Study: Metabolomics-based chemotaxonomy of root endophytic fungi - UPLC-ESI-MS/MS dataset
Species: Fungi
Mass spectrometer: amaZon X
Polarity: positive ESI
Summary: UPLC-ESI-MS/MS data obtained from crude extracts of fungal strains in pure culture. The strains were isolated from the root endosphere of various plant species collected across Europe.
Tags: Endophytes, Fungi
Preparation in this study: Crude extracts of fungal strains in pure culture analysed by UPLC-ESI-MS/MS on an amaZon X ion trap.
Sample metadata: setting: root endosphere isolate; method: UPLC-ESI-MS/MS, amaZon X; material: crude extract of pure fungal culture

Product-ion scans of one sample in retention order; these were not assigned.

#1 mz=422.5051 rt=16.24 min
MZ,norm. int.
134.045,20.5
147.941,11.0
194.971,2.3
322.026,6.9
323.111,2.8
336.105,100.0
337.086,31.6
338.157,4.9
350.096,13.8
351.101,4.7
364.115,3.8
365.138,4.2
366.133,2.8

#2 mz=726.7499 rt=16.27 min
MZ,norm. int.
239.990,14.3
345.084,10.7
408.865,13.2
427.147,5.9
444.272,10.0
446.944,12.8
465.528,7.9
471.176,28.8
513.366,12.7
546.292,20.3
547.303,5.6
553.210,6.0
563.118,12.1
574.428,5.8
585.305,11.2
602.148,7.8
624.272,9.3
641.085,11.6
657.147,6.3
663.307,10.6
671.491,6.5
680.960,27.7
681.335,100.0
682.431,7.8
682.634,7.9
709.280,29.7
724.554,15.8
725.209,5.5

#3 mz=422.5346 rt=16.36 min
MZ,norm. int.
120.025,3.0
134.065,13.6
148.034,9.0
322.087,5.7
323.175,2.7
336.109,100.0
337.072,31.1
350.162,11.2
351.167,7.1

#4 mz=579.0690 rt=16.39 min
MZ,norm. int.
226.896,6.1
239.864,6.3
258.084,10.3
280.115,9.8
282.991,28.6
321.178,24.3
325.197,18.7
354.053,38.1
359.835,48.1
376.910,26.6
392.022,11.1
407.176,9.6
420.211,12.9
439.148,11.0
446.929,40.8
454.210,5.9
489.240,37.6
494.396,8.1
496.084,15.8
520.209,11.7
523.210,27.8
528.241,15.4
533.118,15.6
560.275,100.0
561.188,23.2
561.408,10.1
576.991,5.4
577.338,21.2

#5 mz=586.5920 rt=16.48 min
MZ,norm. int.
371.030,2.6
474.185,89.6
475.167,32.4
530.257,100.0
531.232,29.3

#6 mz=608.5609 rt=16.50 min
MZ,norm. int.
199.115,13.4
227.072,100.0
229.084,25.9
255.026,36.9
283.053,11.0
309.073,21.8
338.990,12.4
341.055,23.0
347.240,15.1
348.086,43.7
351.241,25.4
369.241,11.4
421.085,37.1
476.270,10.1
495.116,37.3
496.116,29.1
523.865,18.6
527.178,31.4
540.897,11.2
551.050,35.2
551.402,30.8
563.335,10.5
576.366,19.5
589.022,82.5
590.600,83.1
590.915,16.1
592.250,12.9
606.373,48.4

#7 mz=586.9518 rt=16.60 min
MZ,norm. int.
281.226,2.4
282.990,3.1
300.834,2.1
305.060,5.8
335.086,26.5
335.991,3.3
370.995,4.3
371.998,5.1
372.959,8.3
417.964,2.0
474.158,74.4
475.069,29.2
475.365,2.9
476.225,5.3
505.896,2.2
529.303,2.1
530.286,100.0
531.134,39.4
531.548,2.4
566.678,5.7

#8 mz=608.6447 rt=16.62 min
MZ,norm. int.
189.021,20.5
198.958,12.6
228.021,19.3
254.989,21.3
255.219,9.0
284.991,19.3
288.209,24.4
325.084,54.5
356.928,47.8
391.954,8.3
425.209,16.5
438.021,14.7
448.174,6.9
476.178,26.4
480.087,22.5
495.043,3.1
496.177,17.8
518.176,17.7
549.585,46.3
551.149,52.5
573.072,4.1
588.303,41.6
589.270,13.1
590.334,100.0
606.311,41.2

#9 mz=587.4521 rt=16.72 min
MZ,norm. int.
200.022,11.7
257.892,7.6
281.142,100.0
290.236,14.2
296.272,9.2
335.110,28.4
367.209,25.8
371.244,19.6
371.932,9.1
372.183,11.0
393.116,15.9
444.304,6.6
468.027,7.8
471.960,18.7
474.149,58.9
475.070,39.4
475.340,17.3
476.140,21.2
507.147,16.4
511.361,41.5
529.334,21.1
530.214,98.6
531.361,56.2
532.240,11.1
543.488,27.2
544.491,17.1
545.652,8.7
571.209,11.6

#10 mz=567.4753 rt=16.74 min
MZ,norm. int.
162.990,60.7
228.246,12.8
254.115,32.4
265.142,5.2
270.240,19.5
311.053,11.0
312.075,2.1
324.147,34.6
342.041,3.1
374.990,48.5
391.115,10.4
435.053,16.9
456.053,100.0
484.053,38.2
499.262,3.1
507.266,20.6
511.116,22.5
521.428,19.9
532.336,52.6
545.178,35.2
547.259,26.7
551.116,41.5

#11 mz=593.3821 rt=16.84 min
MZ,norm. int.
191.022,40.9
238.986,8.1
256.270,15.1
260.021,43.2
264.195,72.3
296.112,9.0
309.115,35.6
335.968,64.3
338.990,17.5
340.022,36.8
342.178,36.3
363.929,47.8
379.084,23.1
397.085,20.1
420.299,8.7
445.213,70.5
448.990,37.5
483.245,26.0
497.367,38.2
519.301,13.3
532.241,29.0
549.334,47.4
573.241,15.6
574.292,43.2
575.459,25.5
576.400,100.0

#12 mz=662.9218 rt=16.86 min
MZ,norm. int.
283.178,24.5
322.116,14.0
335.894,45.0
340.022,8.5
353.991,7.1
360.928,14.1
368.147,8.1
481.055,22.7
495.126,34.9
495.333,10.0
515.085,8.6
544.273,9.0
549.221,55.4
550.242,28.2
551.202,100.0
551.774,9.8
552.425,20.5
562.584,9.1
581.270,11.1
606.647,16.7
607.328,53.6
607.552,8.5
617.522,7.5
618.304,15.1
625.351,11.9
642.728,22.6
643.435,23.0
644.053,7.8
